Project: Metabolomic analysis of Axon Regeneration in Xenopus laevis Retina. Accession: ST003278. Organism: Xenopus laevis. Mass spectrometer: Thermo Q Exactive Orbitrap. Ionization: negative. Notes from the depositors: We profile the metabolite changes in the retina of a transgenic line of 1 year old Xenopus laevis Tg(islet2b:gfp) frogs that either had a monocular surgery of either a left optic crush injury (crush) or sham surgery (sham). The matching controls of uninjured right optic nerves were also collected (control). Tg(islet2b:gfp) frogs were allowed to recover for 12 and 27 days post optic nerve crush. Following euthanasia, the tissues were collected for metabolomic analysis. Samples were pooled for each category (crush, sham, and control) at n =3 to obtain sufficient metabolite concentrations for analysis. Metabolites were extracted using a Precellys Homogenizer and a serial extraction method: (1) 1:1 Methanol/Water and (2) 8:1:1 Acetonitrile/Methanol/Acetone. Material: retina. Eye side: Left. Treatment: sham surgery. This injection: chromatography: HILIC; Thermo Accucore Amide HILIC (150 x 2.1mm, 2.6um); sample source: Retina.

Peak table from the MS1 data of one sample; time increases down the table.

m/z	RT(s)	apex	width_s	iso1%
326.8302	42	4.6e3	7	-
238.8581	42	3.8e3	19	-
207.9182	42	3.6e3	10	-
310.7335	42	3.2e3	16	-
135.0037	42	2.7e3	23	-
229.7908	42	2.7e3	15	-
143.8642	42	2.2e3	24	-
316.7268	42	1.8e3	10	-
107.9846	42	1.6e3	25	-
165.9021	42	1.5e3	9	-
180.8990	43	3.8e4	13	-
128.9586	43	3.3e4	8	-
248.9605	43	2.8e4	12	-
139.0010	43	2.7e4	4	-
157.8703	43	2.7e4	10	-
146.9377	43	2.2e4	6	-
189.9310	43	2.0e4	3	-
123.9010	43	1.5e4	23	-
186.1031	43	1.4e4	4	15
190.9999	43	1.2e4	26	-
235.9260	43	1.1e4	12	-
129.9748	43	1.1e4	12	-
258.9160	43	1.1e4	13	-
179.9021	43	9.1e3	6	-
264.9346	43	7.7e3	6	-
196.9465	43	7.4e3	12	-
144.8927	43	7.3e3	29	-
325.1845	43	7.2e3	5	20
185.8651	43	7.0e3	13	-
384.9358	43	7.0e3	13	-
422.2305	43	6.3e3	9	-
332.9222	43	6.1e3	5	-
246.8050	43	6.0e3	9	-
138.0046	43	5.9e3	4	-
170.9435	43	5.5e3	13	-
265.1481	43	5.1e3	5	-
108.9345	43	5.0e3	13	-
452.9233	43	4.4e3	9	-
125.8980	43	4.3e3	23	-
145.9408	43	4.1e3	10	-
119.9459	43	3.8e3	10	-
255.7704	43	3.8e3	13	-
250.8842	43	3.7e3	25	-
306.9668	43	3.7e3	14	-
159.8779	43	3.6e3	12	-
400.9096	43	3.2e3	10	-
253.7727	43	3.1e3	13	-
216.8767	43	3.0e3	10	-
339.2001	43	2.9e3	14	-
141.8671	43	2.9e3	16	-
166.0038	43	2.8e3	6	-
194.1029	43	2.3e3	4	-
468.8970	43	2.2e3	10	-
110.9327	43	2.0e3	34	-
306.9195	43	1.9e3	15	-
257.7681	43	1.8e3	6	-
338.8593	43	1.7e3	6	-
134.8588	43	1.5e3	13	-
316.9481	44	1.5e4	6	-
187.0413	44	8.8e3	5	-
172.0917	44	3.7e3	5	-
220.8140	44	3.2e3	13	-
161.8749	44	2.0e3	13	-
993.4196	44	1.7e3	7	-
222.8296	44	1.6e3	23	-
125.8719	44	1.5e3	15	-
257.8193	45	1.4e4	8	-
255.8222	45	1.4e4	14	-
259.8163	45	4.6e3	9	-
193.8150	46	2.6e4	5	-
166.8324	46	1.8e4	13	-
316.7392	46	4.8e3	3	-
162.8345	46	3.5e3	17	-
243.7552	46	2.2e3	6	-
287.7467	48	1.9e3	4	-
148.0065	49	3.5e4	12	-
234.7614	49	1.9e4	22	-
180.8777	49	5.1e3	4	-
789.4352	49	1.4e3	6	-
167.8359	50	5.5e3	9	-
132.8698	51	1.8e3	9	-
230.7661	52	2.8e4	17	-
232.7637	52	2.6e4	31	-
138.8591	52	2.5e4	6	-
193.8150	52	1.8e4	7	-
178.8798	52	1.6e4	8	-
102.9556	52	1.0e4	4	-
236.7588	52	6.7e3	31	-
84.9499	52	5.2e3	3	-
186.0450	52	4.2e3	10	-
215.0729	52	3.0e3	10	-
238.7565	52	2.4e3	4	-
218.9631	52	2.3e3	8	-
172.9907	52	1.8e3	16	-
231.0708	52	1.7e3	27	-
87.7213	52	1.7e3	18	-
187.0414	53	1.8e4	10	6
82.9529	53	1.2e4	14	-
182.8960	53	1.2e4	8	-
250.1117	53	2.0e3	20	-
